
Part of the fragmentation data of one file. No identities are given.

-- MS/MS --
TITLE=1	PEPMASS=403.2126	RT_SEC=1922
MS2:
• [273.1148, 40]
• [289.1453, 47]
• [315.1368, 86]
• [330.1804, 64]
• [359.2209, 57]
• [371.1854, 999]
• [372.1909, 298]
• [373.1965, 56]
• [403.2130, 250]
